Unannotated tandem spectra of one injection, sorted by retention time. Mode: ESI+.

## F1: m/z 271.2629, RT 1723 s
above 50% of base peak: 139.0499 116.9309. 20-50%: 213.7866 203.0663 175.0160 129.0605. 5-20%: 251.0571 233.1544 230.0877 229.0795 193.0698 165.8775 139.1568 116.0584 100.9439.

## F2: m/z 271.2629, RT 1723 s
above 50% of base peak: 190.0676 167.8457 157.9837. 20-50%: 229.0943 227.0670 214.8634 200.0507 189.0640 188.0522 158.0234 143.9469 129.8520 116.0633 103.0476 102.0483. 5-20%: 227.1036 226.0590 214.9344 211.9297 167.8810 158.0573 130.0621 129.0551 126.0452 103.1030.

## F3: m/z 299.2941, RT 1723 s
above 50% of base peak: 144.0795 137.9799. 20-50%: 284.0853 274.0318 261.1132 240.2194 238.9711 196.9612 167.0490 127.0005. 5-20%: 268.1662 257.1044 243.0951 242.2283 209.8473 202.9493 197.0333 170.9663 167.0816 144.1474 140.0354 138.0173 128.0623 112.9848.

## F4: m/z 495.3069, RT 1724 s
above 50% of base peak: 384.1450 280.1003 144.0762 130.0583. 20-50%: 425.1723 319.1685 307.1349 281.1947 218.0931 195.1015 193.0796 180.0997 176.1374 174.0818 167.0544 164.1106 152.0658 141.8509 128.0564 100.9521. 5-20%: 466.2818 391.9384 358.8653 337.1604 336.2845 319.2397 311.1869 293.0646 291.7656 290.1787 281.1400 281.0993 195.1386 166.0614 152.1012 121.1027.

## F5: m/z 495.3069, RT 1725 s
above 50% of base peak: 332.0889. 20-50%: 483.2070 345.1256 340.0760 272.1059 259.0851 244.1036 222.1136 192.0692 183.0905 168.0781 147.0996 144.0724 143.0796 136.0775 133.0981 119.0150 101.0386. 5-20%: 428.2666 417.3072 405.2519 332.2624 254.0993 244.1569 226.0879 222.1491 192.0916 178.8612 167.0486 140.0550 128.0531 122.1458 122.1203 122.0910 117.0482 101.0998.

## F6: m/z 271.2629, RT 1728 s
above 50% of base peak: 242.0887 230.0980 188.1349 177.0634 114.9808. 20-50%: 244.0987 230.9257 230.1651 227.0338 157.0832 122.0967 103.0735. 5-20%: 268.1686 243.0962 226.0697 180.0804 103.1042.

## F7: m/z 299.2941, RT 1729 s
above 50% of base peak: 164.0617 115.0528 104.0181. 20-50%: 273.0378 205.1017 160.9911 152.0587 115.9370 109.0514. 5-20%: 249.0435 240.8343 233.2960 231.0859 226.0524 217.8921 217.8503 205.1462 169.0218 164.1145 163.0879 152.1024 115.9921 111.9209 111.9010 104.0413 103.9823.

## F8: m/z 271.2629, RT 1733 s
above 50% of base peak: 198.1328 175.0786 116.9302 115.0493. 20-50%: 255.0994 232.1100 172.9296 146.0081 117.9068. 5-20%: 269.1121 263.7133 250.1096 243.0662 232.2498 232.1758 206.7856 204.0602 204.0111 202.0867 183.1825 170.9523 166.0617 153.1843 145.1409 141.8279 116.9738 115.0876.

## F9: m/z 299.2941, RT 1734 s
above 50% of base peak: 229.0729 198.9823 177.0581 145.0768. 20-50%: 179.9986 154.9680 146.9366 145.9577 118.0598. 5-20%: 252.7240 244.9873 229.1639 224.9070 220.0789 212.1333 199.1114 199.0536 167.8846 154.9241 150.9389 147.0004 142.0510 119.1042 119.0845 103.0454.

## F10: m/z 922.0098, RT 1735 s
above 50% of base peak: 180.1074. 20-50%: 351.0381 290.1600 283.1180 235.1239 135.0366 122.0928. 5-20%: 897.8936 867.0240 748.3574 746.6674 678.9462 658.9883 538.1333 513.2457 490.9659 463.4298 460.4439 448.2277 433.5332 414.1714 393.1736 350.2187 349.3571 346.9052 337.1881 331.1530 322.8582 321.9300 309.1441 292.9135 288.1130 259.8263 211.7522 175.1614 122.1223.

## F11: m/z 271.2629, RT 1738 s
above 50% of base peak: 139.9549. 20-50%: 177.0667 168.9321 141.0667. 5-20%: 244.0642 204.0788 170.0488 166.1186 166.0892 141.0932 140.0210 128.9852 126.9734 116.9249 105.0676 102.0239. below 5%: 263.7395 117.0043.

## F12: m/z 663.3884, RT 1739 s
above 50% of base peak: 375.1872 313.1535 312.1373 291.1186 277.1693 209.1131 208.1065 156.0760 153.1072 150.0874 130.0639. 20-50%: 470.1964 461.2637 389.1413 385.1859 344.1306 339.1800 338.1714 325.0885 305.1578 289.1839 285.1389 282.1329 267.1265 261.0892 255.1277 235.1373 234.0887 231.1010 226.1075 206.1132 182.1042 178.0861 154.0572 144.0897 133.0811.

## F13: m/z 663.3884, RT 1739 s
above 50% of base peak: 249.1417 222.1035 207.0953 193.0806 180.0993 168.0795 152.1122 130.0624 129.0624 120.0770. 20-50%: 586.9534 373.1299 328.1159 323.1348 299.1054 294.1345 285.1622 285.0365 281.1175 277.0936 260.1096 243.1064 235.1180 223.1224 221.1107 218.0903 186.0700 182.1021 169.0817 162.0819 158.0934 156.0780 154.0664 135.0791 131.0670 107.0624.

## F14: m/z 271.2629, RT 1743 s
above 50% of base peak: 216.0715 186.9285 144.0747 103.0693. 20-50%: 224.8642 222.0657 212.2336 203.9020 185.9341 185.0245 177.1179 159.0906 117.0858. 5-20%: 266.7708 248.9428 228.0236 153.8325 139.1060 117.1067 109.9684 104.0415.

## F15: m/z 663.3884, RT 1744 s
above 50% of base peak: 339.1812 337.1883 323.1767 307.1711 246.1227 222.1211 181.0956 176.1345 156.0791 151.0889 130.0592. 20-50%: 649.3510 627.9750 581.9569 471.2850 402.7475 389.2008 374.1915 371.2571 355.1765 337.6589 328.9561 323.2219 289.0809 279.1319 269.0590 249.0974 225.1080 223.1269 208.1398 205.0809 171.0880 145.0849 139.0907 135.0823 104.0543.

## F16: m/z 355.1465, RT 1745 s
above 50% of base peak: 268.1293 193.0814 169.0853 161.0644 138.0497 126.0315. 20-50%: 344.1200 306.1452 284.0589 275.1082 275.0315 246.1106 245.1338 239.0742 226.0827 218.0779 216.0802 206.0936 200.0450 198.0533 195.0827 189.0518 176.0737 167.0624 166.0791 159.0725 151.0581 146.0143 140.0542 137.0422 136.0634 130.0625 128.0428 121.0864 107.0669 103.0490.

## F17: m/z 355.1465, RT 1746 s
above 50% of base peak: 251.0648 178.0610 152.0610. 20-50%: 241.0867 236.0548 229.0850 191.0630 167.9431 132.0741 129.0665 120.0783 117.0525 109.0720. 5-20%: 305.9467 256.1032 252.9872 241.1878 234.0855 228.0767 227.9170 217.0868 205.0988 205.0725 193.0863 191.1014 190.0713 175.0784 167.0901 167.0624 166.0598 132.1080 130.0615 127.8297 126.0419 117.0757 108.0762.

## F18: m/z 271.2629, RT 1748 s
above 50% of base peak: 256.1023 155.0731. 20-50%: 255.1211 254.0980 230.0871 185.9424 168.9382 166.0570 132.0806 104.9342. 5-20%: 263.7767 260.8313 257.0956 256.1534 234.8939 226.1082 216.9894 188.8413 184.0095 183.9866 176.8596 169.0456 167.1697 155.1820 155.1517 127.0654 127.0459.

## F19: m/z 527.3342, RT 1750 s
above 50% of base peak: 304.0858 214.0860 170.0534. 20-50%: 444.1631 372.1282 251.1007 247.1134 230.0890 227.1211 194.1206 190.0842 171.0918. 5-20%: 514.2006 485.1566 483.3188 406.4298 399.1240 399.0883 353.2314 341.9997 336.1859 317.1610 304.1409 296.1817 287.7130 270.0662 268.2000 254.7733 247.8040 245.1097 243.1366 194.1668 190.1362 170.1222 130.0595 117.0343.

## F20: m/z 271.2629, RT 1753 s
above 50% of base peak: 269.1087 256.1024 166.0840. 20-50%: 256.2664 247.0370 213.9586 189.0688 158.0657 128.0464 107.0851 102.0382 100.9705. 5-20%: 269.1634 256.2072 247.1272 230.2344 196.9995 173.0617 166.1643 166.1188 126.1408 101.0011.

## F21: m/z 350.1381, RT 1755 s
above 50% of base peak: 334.1076 319.0970 318.1086. 20-50%: 336.1119 335.1107 320.0814 304.0923 291.0779 290.0923 275.0757 262.0787 246.0919 223.0432 212.0475 204.0810 180.0906 164.0677 135.1041 130.0653. 5-20%: 348.1177 333.1055 310.0815 305.0884 288.9938 277.0654 276.0931 274.0756 237.1244 237.0865 220.0713 193.0771 168.0667 166.0800 138.0876 128.0597 111.9437.

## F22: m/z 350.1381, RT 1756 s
above 50% of base peak: 261.0723 233.0757 232.0725 204.0798 190.0649. 20-50%: 274.0907 260.0683 259.0784 230.0896 216.0798 205.0752 203.0705 202.0728 191.0816 178.0631 176.0579 175.0532 163.0561 154.0630 137.0491 130.0588 122.0285 108.0458. 5-20%: 348.0793 265.0207 261.1171 259.1201 248.0652 242.0868 218.1071 217.0815 204.1423 189.0779 152.0663 141.0730 128.0591.

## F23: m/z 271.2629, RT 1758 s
above 50% of base peak: 205.0738. 20-50%: 152.9623. 5-20%: 261.0338 236.9018 236.8658 217.0787 166.8131 153.9713 115.0560. below 5%: 254.0430 217.1112 205.2101 170.8944.

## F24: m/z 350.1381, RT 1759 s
above 50% of base peak: 334.1127 318.1056. 20-50%: 319.1207 307.1380 276.0827 275.0947 235.1177 202.0603. 5-20%: 320.0872 306.0938 305.0924 304.0977 291.0885 290.0902 288.1074 277.0802 261.0619 258.0704 252.0789 236.1400 234.1840 233.0859 231.0999 224.0072 218.0649 217.0941 206.0872 195.0876 194.0971 191.0719 173.0345 154.0616 151.1105 143.0730 115.0557 112.0757.

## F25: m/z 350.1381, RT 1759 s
above 50% of base peak: 334.1028 318.0771 303.0811 290.0783 277.0679 275.1009 274.0831 261.0766 231.0996 202.8381 190.0668 189.0649 165.0693 139.0518 128.0591 119.0812. 20-50%: 319.0797 291.0776 289.0739 274.1662 258.0617 250.1250 247.0662 243.0610 234.0817 233.0872 232.1015 232.0699 230.0992 218.0911 205.0923 193.0146 177.0328 156.0709 130.0606 120.0758.

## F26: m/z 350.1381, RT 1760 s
above 50% of base peak: 318.0787 290.0876 275.0830 261.0679 260.0618 250.0792 232.0702 217.0886 216.0810 214.0666 206.9252 205.0865 204.0738 202.0662 191.0670 145.0351. 20-50%: 321.1418 274.0854 259.0589 250.1328 233.0903 232.1086 215.0684 207.0719 203.0683 201.0651 193.0936 190.0768 188.0637 178.9965 177.0651 167.0727 165.0624 152.0555 143.0638 107.0760.

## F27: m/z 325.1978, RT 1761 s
above 50% of base peak: 176.8906 152.0507 151.0519. 20-50%: 227.0769 205.0820 127.0507 126.0414. 5-20%: 319.9538 254.0651 220.9141 214.0720 205.1539 203.0654 195.0739 189.9951 176.9456 168.0535 167.0755 154.0625 152.1651 152.1448 144.9608 102.9918.

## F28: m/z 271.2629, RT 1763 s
above 50% of base peak: 107.0824 103.0472. 20-50%: 258.0948 247.1174 242.0802 241.0967 230.0984 204.0855 169.0815 168.0596 142.8863 129.9317 107.1165. 5-20%: 262.0591 227.0136 215.1740 194.1421 194.0929 192.0437 185.9465 172.9880 163.8696 163.8327 103.0851.

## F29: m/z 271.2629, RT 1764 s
above 50% of base peak: 204.0770 190.0720 189.0692 142.0679 140.8941 100.9534. 20-50%: 216.1273 216.0861 203.0804 197.1203 176.0652 143.1497. 5-20%: 263.8148 246.7332 204.1558 190.1177 189.1356 100.8567.

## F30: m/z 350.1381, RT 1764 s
above 50% of base peak: 334.1016 234.0853 207.0958. 20-50%: 335.1064 318.1225 306.2272 303.1463 291.0867 278.9380 276.2005 271.1202 270.1429 252.1294 252.1027 247.1229 247.0734 232.0694 215.0537 194.0903 181.0836 166.0853 165.0331 158.0542 143.0743 128.0558 127.0556 122.1035. 5-20%: 334.1610 307.9592 218.0998 212.0951 206.0853 175.1138 171.0825 153.0680 118.0632.

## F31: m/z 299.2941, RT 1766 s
above 50% of base peak: 115.0490. 20-50%: 165.0549 141.0342. 5-20%: 239.0623 237.0816 214.0656 210.8194 192.0759 178.0531 165.1057 115.1489 102.0309. below 5%: 294.2200 288.8089 284.1082 272.0575 242.8001 180.0508 165.9044 157.8260 115.1088.

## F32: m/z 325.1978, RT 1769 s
above 50% of base peak: 251.0433 152.0602 110.0583. 20-50%: 249.1445 226.0777 210.0860 197.1342 157.0928 152.9655 144.0061 117.0464. 5-20%: 311.0916 282.2376 271.8045 269.1216 245.7718 242.7370 242.0606 227.1071 227.0760 226.1279 215.0188 209.9853 168.0483 153.0642 151.0508 139.0580 130.0583 118.0588 117.1137 117.0611 113.1353. below 5%: 210.1956 157.1717 157.1507 153.1409.

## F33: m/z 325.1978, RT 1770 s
above 50% of base peak: 165.0657 154.0684 153.0685 152.0611 151.0544 126.0494. 20-50%: 302.0797 256.0951 225.1265 134.0963 130.0621. 5-20%: 310.1745 292.2978 264.8907 250.0616 235.9883 230.8026 229.1701 229.0814 221.9432 198.8956 190.1389 184.8604 174.1254 166.1891 155.0687 151.0911 126.1524 126.0989 105.0737. below 5%: 154.1800.

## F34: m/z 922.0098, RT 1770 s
above 50% of base peak: 699.8849 337.1925. 20-50%: 862.4547 821.0735 279.1129 279.0772 268.0966 267.1090 224.0813 144.0841. 5-20%: 910.6774 890.9091 875.3791 875.1632 822.3842 821.2393 792.0182 772.0050 678.9639 670.7449 665.2191 559.2220 515.9550 488.7623 411.3378 411.1731 373.9650 348.1113 337.2849 321.9246 224.1778 203.8524 200.1126 144.1133 123.0401 119.0773.

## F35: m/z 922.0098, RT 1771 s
above 50% of base peak: 388.1820 248.9164 232.1095. 20-50%: 660.1993 269.9382 263.1530 236.9546 229.9555 229.9161 212.9025 180.0668 177.0943 168.0750 139.0310. 5-20%: 889.5731 879.1841 827.5179 762.2723 732.8935 708.4351 660.2540 585.9579 577.2686 549.2327 531.1832 306.8964 278.1633 253.8968 249.1060 237.1418 220.0677 182.0553 172.0973 170.1030 144.0831 138.0590.

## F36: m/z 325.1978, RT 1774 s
above 50% of base peak: 215.0218 168.0483 110.0868. 20-50%: 237.1598 228.0759 217.9937 151.0516. 5-20%: 290.9546 280.8510 270.1316 258.1287 258.0739 253.9862 252.0531 228.1081 227.0758 184.1387 164.0465 153.0684 152.0614 145.0062 144.9124 138.9990 133.1197 133.0948 110.1347. below 5%: 237.2854 230.9794 215.2223 153.1061.

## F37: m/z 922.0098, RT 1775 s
above 50% of base peak: 267.2074. 20-50%: 895.7314 889.8610 789.9895 762.8169 635.2228 627.0327 546.3442 529.2690 514.1496 511.2470 345.2256 252.1651 205.9240 204.0784 187.0860 180.1024 175.1459. 5-20%: 841.8995 793.8755 776.8763 729.2311 685.5759 600.1872 575.7960 546.3889 492.2379 478.1248 449.2311 389.0865 369.1649 349.1822 345.2612 335.9394 320.9084 224.0523.

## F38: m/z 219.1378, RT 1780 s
above 50% of base peak: 117.0663. 20-50%: 161.0542 115.0525 105.0665. 5-20%: 213.8797 202.0657 165.0637 153.0478 128.0419 117.1434 115.9386 103.0466 100.9485. below 5%: 202.1116 161.0118.

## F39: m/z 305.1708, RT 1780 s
above 50% of base peak: 246.9025 235.0807 232.1141 207.0906 204.0781 196.0853 105.0514 102.0492. 20-50%: 231.0901 217.9888 209.1118 207.1412 196.1266 191.7988 131.0794 122.0899 105.1243. 5-20%: 277.0904 243.0687 238.1013 232.1951 212.1235 209.2110 193.0818 115.9099.

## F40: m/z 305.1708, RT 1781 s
above 50% of base peak: 273.1006 203.0825 151.0480 117.0548. 20-50%: 261.1335 223.0531 217.1025 185.0731 168.0781 166.0621 127.0484. 5-20%: 273.2571 273.1438 264.0816 245.1010 232.2414 220.1009 205.1926 191.0645 179.0660 151.1335 141.0622 117.1249 107.0025. below 5%: 299.7105 227.8621.

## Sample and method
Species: Mostuea brunonis
Instrument: Agilent 6530 QTOF
Preparation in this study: Stem alkaloid extract analysed on an Agilent 6530 QTOF.
Extract: alkaloid extract
Method: Agilent 6530 QTOF
Material: stem
Project: Mostuea brunonis stem alkaloid extract
